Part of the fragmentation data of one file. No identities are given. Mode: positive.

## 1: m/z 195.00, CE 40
177.0550:100;
179.0340:3

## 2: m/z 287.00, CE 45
258.0520:100;
259.0560:14

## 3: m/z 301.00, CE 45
286.0470:100

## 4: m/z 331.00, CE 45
316.0350:3;
316.0580:100

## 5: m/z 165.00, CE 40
147.0440:100

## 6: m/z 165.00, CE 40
83.0600:11;
113.9640:90;
122.0710:40;
122.9640:100;
123.0670:16;
123.0920:18;
124.0870:51;
125.0950:12;
138.1030:28;
148.0870:41

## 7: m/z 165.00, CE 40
83.0600:8;
113.9640:91;
122.0710:26;
122.9640:100;
123.0660:11;
123.0920:15;
124.0870:40;
125.0950:9;
138.1030:20;
148.0870:31

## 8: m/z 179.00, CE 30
147.0440:100

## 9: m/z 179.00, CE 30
110.0710:11;
136.0870:57;
137.0820:100;
137.1070:12;
137.9640:9;
138.1030:27;
151.0980:13;
152.1180:7;
161.0820:23;
162.1030:23

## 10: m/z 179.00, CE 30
99.9910:3;
134.9560:15;
137.9990:22;
138.9980:100;
139.9960:21;
140.0500:3;
147.0050:8;
148.0030:37;
149.0010:10

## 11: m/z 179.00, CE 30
91.0540:9;
97.0650:17;
105.0700:9;
119.0850:100;
121.0650:50;
133.1010:15;
137.9640:44;
147.0440:28;
161.0960:64;
161.1320:23

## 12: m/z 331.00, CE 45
160.9900:3;
205.0160:100;
287.0940:2

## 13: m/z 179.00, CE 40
110.0710:10;
112.0870:8;
136.0870:56;
137.0820:100;
137.1070:11;
137.9640:10;
138.1020:27;
151.0980:12;
161.0820:20;
162.1030:22

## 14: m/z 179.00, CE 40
99.9910:3;
134.9560:13;
137.9990:20;
138.9980:100;
139.9960:18;
140.0500:2;
147.0050:8;
148.0030:40;
149.0010:7

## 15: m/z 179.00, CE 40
114.9590:9;
119.0850:35;
121.0650:24;
136.0870:21;
137.0820:56;
137.9640:100;
137.9750:21;
138.1020:17;
161.0960:36;
162.1030:12

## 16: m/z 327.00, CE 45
152.0620:14;
153.0700:26;
171.0800:12;
215.0260:67;
228.0940:23;
229.1010:33;
233.0360:100;
234.0390:14;
251.0460:29;
309.0670:14

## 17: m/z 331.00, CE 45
107.0700:23;
145.1230:31;
163.1330:100;
205.0160:17;
217.9900:16;
257.2480:32;
275.2590:46;
284.9260:7;
289.0890:12;
307.1000:5

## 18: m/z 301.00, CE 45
223.9440:100

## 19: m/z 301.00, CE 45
192.1250:61;
217.1200:56;
218.1400:82;
254.8690:26;
258.1460:100;
259.1670:63;
259.8630:46;
259.8730:99;
277.8830:56;
283.1670:24

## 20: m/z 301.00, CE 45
192.1250:12;
217.1200:14;
218.1400:10;
240.2330:12;
255.1570:30;
258.1460:20;
259.1670:13;
259.8720:100;
277.8820:61;
283.1670:8

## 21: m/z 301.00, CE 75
107.0490:70;
118.0410:14;
119.0600:20;
121.0290:35;
124.0160:26;
167.0340:29;
212.0470:25;
257.0450:16;
258.0530:100;
286.0480:17

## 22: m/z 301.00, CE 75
105.0700:26;
115.0540:41;
137.0240:24;
147.0440:21;
153.0190:21;
161.0600:26;
171.0440:40;
189.0550:34;
217.0500:100;
245.0450:30

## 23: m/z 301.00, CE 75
95.0600:26;
109.0760:45;
110.0710:100;
119.0610:34;
122.0710:20;
133.0760:19;
134.0720:33;
136.0870:32;
148.0870:19;
258.0530:19

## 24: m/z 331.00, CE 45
160.9900:3;
205.0160:100;
287.0950:3

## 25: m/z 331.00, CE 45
175.0160:100;
181.0270:6;
205.0160:4;
227.0480:11;
231.0790:24;
273.1680:2;
275.0690:63

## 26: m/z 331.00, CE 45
163.1330:12;
205.0160:100;
273.1680:15;
275.2590:7;
284.9260:59;
289.8660:12;
289.8890:15;
302.9370:30;
307.8760:7;
310.2470:8

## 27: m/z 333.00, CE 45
162.9900:3;
205.0160:33;
206.0200:28;
207.0170:100;
240.2690:3;
257.2480:3;
287.0940:3;
291.8600:9;
309.8710:4

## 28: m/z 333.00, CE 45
234.0870:4;
254.9950:2;
276.0980:3;
277.1050:100;
291.8590:5;
297.1680:3

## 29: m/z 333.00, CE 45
153.0180:11;
247.0240:6;
261.0400:74;
287.0190:100;
288.0230:11;
289.0350:58;
291.0140:9;
305.0300:22;
315.0150:11;
319.0480:6

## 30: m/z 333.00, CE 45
183.1380:11;
205.0160:12;
205.9880:16;
207.0160:37;
279.2320:100;
287.0950:32;
297.1680:29;
297.2430:88;
315.1950:10;
315.2530:31

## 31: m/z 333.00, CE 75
91.0540:14;
119.0490:9;
121.0280:10;
147.0440:12;
153.0180:20;
161.0230:12;
175.0390:12;
187.0400:8;
203.0340:100;
259.0230:13

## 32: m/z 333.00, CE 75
114.0290:19;
114.0920:19;
151.8090:18;
157.0230:33;
157.0340:100;
160.8690:21;
185.8330:22;
292.7920:25;
312.1750:21;
328.2500:20

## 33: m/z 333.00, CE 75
95.9860:20;
118.0660:22;
128.9610:21;
187.1950:21;
214.0850:100;
222.1940:31;
229.7510:21;
266.9530:24;
290.3300:21;
326.8420:22

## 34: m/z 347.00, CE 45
133.0860:25;
151.0970:100;
285.2790:15;
319.2840:2

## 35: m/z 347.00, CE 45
122.0810:8;
151.0970:5;
284.2950:3;
298.3110:100;
299.3140:20;
301.1460:4;
314.2230:14;
315.2160:3;
328.3210:27;
329.3240:5

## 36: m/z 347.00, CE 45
113.9440:4;
133.0860:5;
145.1220:6;
151.0970:19;
163.1330:6;
298.3110:7;
303.1610:7;
306.0910:58;
324.1020:15;
329.3050:100

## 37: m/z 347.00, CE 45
133.0860:25;
151.0970:100;
205.1460:22;
246.8630:24;
259.8950:20;
275.1120:29;
284.9270:24;
319.2860:23;
320.1630:21;
326.2310:18

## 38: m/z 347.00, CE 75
72.9370:35;
90.9480:51;
113.9640:20;
116.9640:100;
132.9590:72;
134.9740:75;
176.9850:21;
179.0010:54;
191.0370:21;
205.0170:24

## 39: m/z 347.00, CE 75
130.0440:55;
139.1760:62;
175.1280:81;
207.0110:60;
214.0810:100;
216.9040:54;
219.0490:54;
228.0540:59;
244.9580:54;
341.3560:76

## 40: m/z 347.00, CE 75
61.0860:64;
99.9400:59;
124.8350:58;
130.0460:61;
172.9790:61;
247.0420:100;
278.8660:75;
299.6900:68;
327.1890:58;
332.0940:90

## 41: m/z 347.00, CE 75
87.9130:62;
117.9020:56;
128.0140:53;
142.9120:57;
223.9520:56;
246.1250:55;
247.0420:100;
270.2380:62;
284.9690:62;
313.1870:53

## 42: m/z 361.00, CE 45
129.0180:17;
185.0810:49;
259.1540:100

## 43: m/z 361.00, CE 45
129.0180:17;
185.0810:56;
259.1540:100;
276.0530:4

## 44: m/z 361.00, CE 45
185.0820:18;
259.1540:30;
268.3010:18;
275.9190:12;
314.9030:88;
315.1570:10;
316.7960:88;
317.8050:100;
319.7950:12;
334.1780:10

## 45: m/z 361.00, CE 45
107.1260:4;
185.0810:8;
188.1810:4;
259.1550:14;
268.3010:11;
289.8110:10;
316.7960:91;
317.8050:100;
334.8100:9;
335.8170:9

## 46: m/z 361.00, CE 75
83.0600:41;
94.0650:29;
95.0600:40;
97.0760:30;
109.0760:46;
110.0710:100;
113.9630:32;
134.0710:39;
158.0710:32;
206.8880:33

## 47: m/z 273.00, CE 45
119.0490:3;
147.0440:82;
153.0190:100;
179.0340:4;
189.0550:5;
231.0660:4

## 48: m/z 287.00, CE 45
133.0650:4;
135.0810:4;
153.0190:80;
161.0600:100;
179.0350:5;
203.0710:3;
245.0820:3

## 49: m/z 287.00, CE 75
79.0540:4;
90.0470:3;
97.0290:3;
103.0540:6;
105.0700:3;
109.0650:3;
118.0420:10;
133.0650:36;
153.0190:100;
161.0600:10

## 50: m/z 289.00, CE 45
145.0290:5;
153.0190:31;
161.0600:2;
163.0400:100;
179.0350:20;
187.0400:4;
205.0500:3;
247.0610:3;
253.0500:4;
271.0610:18

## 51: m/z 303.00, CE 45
223.9450:67;
224.9470:100

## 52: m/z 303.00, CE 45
223.9450:56;
224.9470:100;
230.9630:3

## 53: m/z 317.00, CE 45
153.0190:66;
191.0350:82;
207.9670:43;
217.9630:34;
233.0450:28;
275.0560:64;
285.0400:38;
289.0720:24;
299.0560:100;
302.0430:47

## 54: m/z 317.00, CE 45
122.1400:3;
151.0750:3;
153.0190:80;
165.0910:26;
179.0340:70;
180.0380:4;
191.0710:100;
192.0750:4;
299.0920:18;
299.2750:5

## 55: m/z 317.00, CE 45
258.1730:30;
270.1470:25;
272.8080:59;
273.0550:40;
274.1770:29;
275.0710:25;
288.8020:100;
299.1620:27;
299.1980:34;
300.1940:50

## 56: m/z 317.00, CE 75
92.0260:10;
107.0490:10;
121.0290:10;
135.0440:11;
151.9770:11;
153.0190:100;
217.0500:15;
228.0420:13;
229.0500:15;
245.0450:16

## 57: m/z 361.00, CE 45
129.0180:18;
185.0810:51;
259.1540:100

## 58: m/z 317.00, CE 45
151.0760:4;
153.0190:70;
165.0920:20;
179.0340:66;
191.0710:100;
299.0920:17

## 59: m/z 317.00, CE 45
145.0290:2;
167.0340:26;
177.0550:100;
178.0590:4;
193.0500:19;
219.0660:2;
299.0920:8;
301.0670:6

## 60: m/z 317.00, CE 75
95.0610:41;
109.0760:54;
110.0710:100;
112.0870:35;
122.0710:28;
134.0720:34;
148.0870:29;
178.8930:51;
180.8890:45;
224.8990:44
